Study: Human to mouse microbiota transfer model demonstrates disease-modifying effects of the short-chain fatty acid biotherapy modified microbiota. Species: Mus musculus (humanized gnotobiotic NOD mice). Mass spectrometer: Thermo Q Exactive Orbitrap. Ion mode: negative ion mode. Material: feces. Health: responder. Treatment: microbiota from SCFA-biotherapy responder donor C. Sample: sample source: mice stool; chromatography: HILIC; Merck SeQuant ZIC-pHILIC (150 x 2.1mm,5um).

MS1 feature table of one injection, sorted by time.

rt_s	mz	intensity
294	308.1135	1.3e6
294	387.1513	1.1e6
294	306.0986	1.1e6
294	253.1446	1.1e6
294	241.1446	1.1e6
294	229.1082	1.0e6
294	199.0885	1.0e6
294	435.1770	9.4e5
294	277.1217	9.2e5
294	300.1926	9.2e5
294	318.0984	8.6e5
294	364.1034	8.5e5
294	361.0934	7.7e5
294	338.1726	7.5e5
294	263.0583	7.4e5
294	285.1343	6.8e5
294	353.1722	2.6e6
294	271.1551	2.1e6
294	224.0928	2.0e6
294	639.1561	1.6e6
294	365.1357	1.5e6
294	325.0928	1.3e6
294	269.1273	1.3e6
294	349.2017	1.2e6
294	421.1603	1.2e6
294	343.1774	1.1e6
294	370.1973	1.1e6
294	315.1579	1.0e6
294	316.1869	9.3e5
294	374.1918	8.8e5
294	465.2347	8.3e5
294	175.0975	8.3e5
294	503.2506	8.3e5
294	443.2287	8.1e5
294	436.2067	6.6e5
294	265.0718	6.1e5
295	257.0668	1.5e6
295	287.1506	1.5e6
295	367.1510	1.2e6
295	180.1080	1.1e6
295	243.0879	7.4e5
295	292.0828	6.9e5
295	379.1029	6.5e5
295	290.1154	6.3e5
295	215.0925	5.9e5
295	288.0879	4.8e5
296	371.2195	2.5e6
296	381.1916	1.7e6
296	200.0928	1.3e6
296	424.1805	1.1e6
296	378.1189	9.1e5
296	212.0927	8.4e5
296	266.1031	7.8e5
296	225.0769	6.9e5
296	182.0822	6.4e5
297	293.0668	2.7e6
297	254.1017	2.0e6
297	129.0557	2.0e6
297	256.0650	1.8e6
297	199.1086	8.0e5
297	282.0982	7.9e5
297	335.1255	7.2e5
297	350.1243	6.8e5
297	619.4209	6.3e5
297	206.0822	5.5e5
297	393.2863	5.5e5
298	182.0458	1.8e6
298	209.0818	1.2e6
298	227.0926	9.2e5
298	319.5764	8.0e5
298	322.1299	6.7e5
298	334.0935	6.3e5
299	337.0920	1.4e6
299	210.0770	1.1e6
299	321.1463	1.1e6
299	293.1506	9.2e5
299	209.0456	6.1e5
299	235.0618	5.3e5
299	264.1243	5.2e5
299	202.1084	4.4e5
299	275.0779	3.9e5
300	324.1085	8.8e5
300	270.0977	8.5e5
300	195.0297	7.1e5
300	222.0770	6.0e5
301	531.2975	7.4e5
301	341.0872	6.8e5
301	313.0923	5.5e5
301	241.1077	4.9e5
301	240.0599	4.7e5
301	493.3355	4.6e5
301	582.3402	3.6e5
301	127.0399	3.2e5
301	172.1053	3.0e5
302	184.0978	5.5e5
302	333.1474	4.4e5
302	235.1703	4.1e5
302	313.2383	3.5e5
302	125.0607	3.2e5
303	375.1775	2.7e6
303	238.0719	1.8e6
303	250.0719	1.1e6
303	297.0408	8.1e5
303	277.1219	5.5e5
303	280.1188	4.4e5
303	218.0474	4.4e5
303	284.0774	4.3e5
303	227.1395	4.1e5
304	299.1495	1.8e6
304	237.1244	1.5e6
304	208.0615	1.1e6
304	322.0932	7.9e5
304	304.0688	7.4e5
304	258.0806	5.8e5
304	297.0613	5.6e5
304	354.1185	4.2e5
304	247.1549	3.9e5
304	397.1136	3.2e5
304	329.2322	3.1e5
304	347.1358	1.7e6
304	294.0979	1.4e6
304	131.0713	1.2e6
304	229.1193	5.4e5
304	266.0670	5.2e5
304	466.3041	4.7e5
304	304.1343	4.2e5
304	406.2677	4.0e5
305	257.1387	9.0e5
305	361.0929	5.8e5
305	263.0707	5.3e5
305	472.3509	5.2e5
305	300.1090	4.7e5
305	313.1277	3.9e5
305	436.2079	3.7e5
305	450.2617	3.6e5
305	426.1594	3.6e5
305	183.0297	3.3e5
305	234.1102	3.1e5
306	353.0873	5.8e5
306	297.0972	5.5e5
306	208.0978	4.1e5
306	308.0769	4.1e5
306	584.3549	4.0e5
306	389.2511	3.6e5
306	266.1510	3.3e5
307	295.0821	2.0e6
307	180.0666	7.2e5
307	478.2934	6.7e5
307	225.0880	6.4e5
307	159.1026	6.0e5
307	376.1807	5.9e5
307	324.0801	5.6e5
307	476.2782	5.0e5
307	243.0509	5.0e5
307	355.2853	4.4e5
307	317.1145	4.3e5
307	501.3569	4.3e5
307	355.1521	4.1e5
307	96.9696	4.0e5
307	315.0504	3.6e5
307	213.0403	3.3e5
308	269.1022	1.1e6
308	260.1138	9.5e5
308	217.1080	7.5e5
308	301.0565	7.3e5
308	351.0723	3.8e5
308	298.0930	3.6e5
308	351.2172	3.3e5
308	141.0555	3.1e5
309	321.0981	5.1e5
309	512.2685	3.9e5
310	114.0685	5.1e5
310	609.1449	4.9e5
310	199.0976	4.3e5
310	455.3524	3.9e5
310	361.1401	3.6e5
310	361.1619	3.4e5
310	322.1149	3.0e5
310	315.0715	2.9e5
310	373.1866	2.8e5
311	304.6144	8.7e5
311	358.1975	3.1e5
311	278.0668	3.0e5
312	283.0823	8.3e5
312	250.1081	2.9e5
313	192.0666	8.2e5
313	315.1448	7.5e5
313	367.1024	6.8e5
313	252.1353	6.6e5
313	279.0996	5.9e5
313	307.0713	4.8e5
313	557.3287	4.1e5
313	281.0459	4.1e5
313	254.2206	4.0e5
313	210.1260	4.0e5
313	411.2371	2.8e5
313	249.0424	2.7e5
314	267.0509	1.2e6
314	231.0509	5.0e5
314	491.3662	4.6e5
